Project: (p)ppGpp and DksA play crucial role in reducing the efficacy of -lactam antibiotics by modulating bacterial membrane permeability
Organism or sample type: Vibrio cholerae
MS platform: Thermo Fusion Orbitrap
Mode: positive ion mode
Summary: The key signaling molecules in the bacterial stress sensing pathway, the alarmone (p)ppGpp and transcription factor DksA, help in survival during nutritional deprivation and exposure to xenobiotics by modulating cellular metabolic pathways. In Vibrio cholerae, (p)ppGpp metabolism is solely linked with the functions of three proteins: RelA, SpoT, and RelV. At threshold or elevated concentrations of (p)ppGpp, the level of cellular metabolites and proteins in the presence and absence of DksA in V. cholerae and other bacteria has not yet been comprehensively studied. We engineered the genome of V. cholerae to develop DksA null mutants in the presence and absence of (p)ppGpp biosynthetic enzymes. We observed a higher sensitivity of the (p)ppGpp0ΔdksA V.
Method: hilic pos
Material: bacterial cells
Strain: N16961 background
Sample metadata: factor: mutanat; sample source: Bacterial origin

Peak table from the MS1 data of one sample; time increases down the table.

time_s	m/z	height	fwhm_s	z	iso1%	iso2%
1169	226.1802	1.3e4	34	-	-	-
1169	417.1265	8.3e3	7	-	-	-
1169	123.0846	5.9e3	162	-	-	-
1171	176.0932	1.2e4	37	-	-	-
1171	332.2798	7.8e3	9	-	-	-
1173	332.1623	3.8e4	14	1	20	-
1173	169.1336	3.6e4	27	-	-	-
1173	194.1539	1.4e4	18	-	-	-
1173	490.2648	9.4e3	16	-	-	-
1173	114.0663	8.4e3	37	-	-	-
1173	310.2014	8.0e3	16	-	-	-
1174	484.2542	6.7e4	11	1	20	-
1174	702.5363	6.1e4	11	1	43	-
1174	644.4945	5.1e4	9	1	29	-
1174	746.5626	3.1e4	9	1	42	-
1174	688.5206	2.8e4	9	1	47	-
1174	732.5467	2.5e4	9	-	-	-
1174	572.4371	2.3e4	7	-	-	-
1174	329.0052	2.1e4	18	-	-	-
1174	327.0082	2.0e4	16	-	-	-
1174	818.3595	2.0e4	7	-	-	-
1174	278.1752	1.9e4	12	-	-	-
1174	790.5884	1.9e4	9	-	-	-
1174	528.4106	1.8e4	12	-	-	-
1174	616.4631	1.7e4	9	-	-	-
1174	440.3584	1.7e4	9	-	-	-
1174	228.1958	1.7e4	11	-	-	-
1174	288.2533	1.5e4	9	-	-	-
1174	664.4635	1.4e4	7	-	-	-
1174	498.4001	1.3e4	7	-	-	-
1174	330.2639	1.3e4	12	-	-	-
1174	660.4893	1.2e4	11	-	-	-
1174	212.1645	1.0e4	21	-	-	-
1174	752.5151	9.8e3	7	-	-	-
1174	294.2065	9.6e3	12	-	-	-
1174	314.2691	8.2e3	14	-	-	-
1174	394.2896	7.9e3	12	-	-	-
1174	331.0022	7.4e3	14	-	-	-
1174	368.2199	6.9e3	11	-	-	-
1176	556.4420	8.1e4	7	1	30	-
1176	658.5100	7.9e4	9	1	35	-
1176	540.4470	7.9e4	9	1	30	-
1176	343.2955	7.3e4	9	-	-	-
1176	600.4682	6.4e4	9	1	28	-
1176	584.4733	6.3e4	9	1	35	-
1176	424.3633	5.4e4	9	-	-	-
1176	432.2381	5.3e4	12	1	30	-
1176	628.4996	4.5e4	9	-	-	-
1176	546.4002	3.8e4	9	-	-	-
1176	473.2647	3.5e4	11	1	26	-
1176	415.2116	3.3e4	11	-	-	-
1176	672.5256	3.3e4	9	-	-	-
1176	380.3371	3.1e4	9	-	-	-
1176	590.4263	3.1e4	9	1	36	-
1176	634.4525	2.6e4	7	-	-	-
1176	346.2773	2.5e4	9	-	-	-
1176	484.3844	2.1e4	9	-	-	-
1176	716.5516	2.1e4	7	-	-	-
1176	238.1801	2.1e4	11	-	-	-
1176	678.4786	2.0e4	9	-	-	-
1176	722.5049	1.8e4	7	-	-	-
1176	264.2534	1.7e4	721	-	-	-
1176	547.3606	1.7e4	9	-	-	-
1176	209.1648	1.6e4	12	-	-	-
1176	503.3346	1.6e4	7	-	-	-
1176	576.4108	1.6e4	9	-	-	-
1176	532.3844	1.5e4	9	-	-	-
1176	591.3871	1.5e4	7	-	-	-
1176	620.4372	1.4e4	9	-	-	-
1176	760.5781	1.4e4	7	-	-	-
1176	396.3321	1.4e4	7	-	-	-
1176	267.1720	1.2e4	16	-	-	-
1176	403.2327	1.1e4	7	-	-	-
1176	502.2436	1.1e4	7	-	-	-
1176	381.2516	1.0e4	7	-	-	-
1176	459.3084	9.8e3	9	-	-	-
1176	561.3767	8.4e3	7	-	-	-
1176	454.3738	8.3e3	7	-	-	-
1176	554.1761	8.1e3	7	-	-	-
1176	577.3705	8.0e3	11	-	-	-
1176	621.3972	7.6e3	7	-	-	-
1176	269.2476	5.3e3	21	-	-	-
1178	496.4208	7.3e4	11	1	27	-
1178	394.3528	6.6e4	9	1	24	-
1178	452.3946	6.4e4	11	1	32	-
1178	293.1747	5.2e4	11	1	22	-
1178	205.0859	4.8e4	11	-	-	-
1178	315.1227	3.9e4	9	-	-	-
1178	408.3684	3.8e4	9	-	-	-
1178	502.3739	3.4e4	9	-	-	-
1178	343.1540	3.3e4	9	-	-	-
1178	371.3265	3.2e4	9	-	-	-
1178	307.1904	2.9e4	11	-	-	-
1178	163.0754	2.9e4	9	-	-	-
1178	208.1696	2.2e4	12	-	-	-
1178	458.3476	2.0e4	9	-	-	-
1178	360.1806	1.9e4	9	-	-	-
1178	381.1099	1.9e4	7	-	-	-
1178	428.3371	1.8e4	9	-	-	-
1178	210.1852	1.8e4	11	-	-	-
1178	364.3422	1.6e4	12	-	-	-
1178	316.2846	1.5e4	7	-	-	-
1178	306.3003	1.4e4	103	-	-	-
1178	453.1675	1.4e4	7	-	-	-
1178	223.0965	1.3e4	12	-	-	-
1178	458.3841	1.3e4	9	-	-	-
1178	313.1433	1.2e4	9	-	-	-
1178	88.0217	1.2e4	11	-	-	-
1178	331.1307	1.2e4	7	-	-	-
1178	272.2584	1.1e4	12	-	-	-
1178	414.3215	1.0e4	7	-	-	-
1178	517.3503	9.3e3	9	-	-	-
1178	351.3300	7.5e3	25	-	-	-
1178	286.2378	7.3e3	417	-	-	-
1178	466.2932	5.9e3	7	-	-	-
1180	353.0786	4.4e4	11	-	-	-
1180	332.1493	4.1e4	11	-	-	-
1180	149.0597	3.8e4	9	-	-	-
1180	352.3210	1.9e4	12	-	-	-
1180	318.2064	1.9e4	9	-	-	-
1180	402.9556	1.7e4	11	-	-	-
1180	507.2280	1.6e4	9	-	-	-
1180	300.2897	1.4e4	11	-	-	-
1180	148.0250	1.3e4	11	-	-	-
1180	237.1961	1.2e4	12	-	-	-
1180	404.9556	1.1e4	12	-	-	-
1180	303.2895	1.1e4	12	-	-	-
1180	195.1225	1.0e4	12	-	-	-
1180	356.3159	9.2e3	16	-	-	-
1180	320.3160	9.2e3	27	-	-	-
1180	269.0270	9.2e3	7	-	-	-
1180	410.3742	6.9e3	7	-	-	-
1180	134.0713	5.5e3	37	-	-	-
1181	356.3523	8.2e4	12	1	23	-
1181	338.3417	6.7e4	14	1	23	-
1181	367.2381	5.7e4	11	1	26	-
1181	384.3473	5.5e4	14	1	25	-
1181	251.9811	5.1e4	18	-	-	-
1181	388.3422	4.4e4	11	1	20	-
1181	394.3082	4.4e4	18	1	28	-
1181	429.2403	3.7e4	16	1	38	-
1181	125.1074	3.6e4	20	-	-	-
1181	409.2716	3.5e4	14	1	27	-
1181	422.3031	3.1e4	12	1	24	-
1181	414.4054	3.0e4	16	1	26	-
1181	253.9795	2.1e4	16	-	-	-
1181	442.4004	2.0e4	14	-	-	-
1181	425.3049	1.2e4	9	-	-	-
1181	449.3376	1.1e4	14	-	-	-
1181	304.7481	8.5e3	106	-	-	-
1181	311.1642	7.3e3	9	-	-	-
1181	641.4452	6.9e3	9	-	-	-
1181	122.0965	6.8e3	16	-	-	-
1181	354.3368	5.9e3	14	-	-	-
1183	191.1040	1.6e4	43	-	-	-
1183	399.3470	9.3e3	14	-	-	-
1183	384.7722	9.1e3	9	-	-	-
1183	416.3736	8.8e3	11	-	-	-
1183	101.0962	6.2e3	59	-	-	-
1183	361.9813	6.1e3	9	-	-	-
1183	408.7229	5.8e3	23	-	-	-
1185	531.4079	4.0e4	16	1	27	-
1185	150.1125	2.1e4	162	-	-	-
1185	457.2716	1.1e4	16	-	-	-
1185	195.1227	1.1e4	23	-	-	-
1185	328.7355	7.5e3	57	-	-	-
1185	224.1070	6.8e3	12	-	-	-
1185	366.7251	5.4e3	20	-	-	-
1187	353.2224	5.0e4	14	1	23	-
1187	569.3638	1.8e4	12	-	-	-
1187	444.4049	1.5e4	20	-	-	-
1187	400.6705	1.4e4	27	-	-	-
1187	447.3469	1.3e4	14	-	-	-
1187	243.1829	7.9e3	9	-	-	-
1187	112.0758	5.3e3	18	-	-	-
1187	290.2771	5.3e3	16	-	-	-
1189	174.1601	2.6e4	165	-	-	-
1189	462.3613	1.8e4	18	-	-	-
1189	427.3784	1.7e4	27	-	-	-
1189	269.0995	1.1e4	18	-	-	-
1189	372.7462	6.6e3	28	-	-	-
1189	460.6264	6.0e3	14	-	-	-
1189	270.8288	5.9e3	28	-	-	-
1190	483.2907	9.6e3	32	-	-	-
1190	170.1540	9.2e3	28	-	-	-
1190	276.8317	6.5e3	48	-	-	-
1190	528.5382	6.4e3	14	-	-	-
1190	513.5723	5.4e3	16	-	-	-
1192	181.1700	7.5e4	18	1	17	-
1192	168.8622	1.4e4	133	-	-	-
1192	402.6680	9.0e3	78	-	-	-
1192	458.6290	8.4e3	76	-	-	-
1192	386.6939	8.3e3	25	-	-	-
1192	546.5089	8.3e3	23	-	-	-
1192	169.0761	8.1e3	27	-	-	-
1192	484.6528	7.4e3	62	-	-	-
1192	364.7330	7.2e3	20	-	-	-
1192	309.2466	6.6e3	62	-	-	-
1192	465.3342	6.3e3	18	-	-	-
1192	294.7899	5.4e3	7	-	-	-
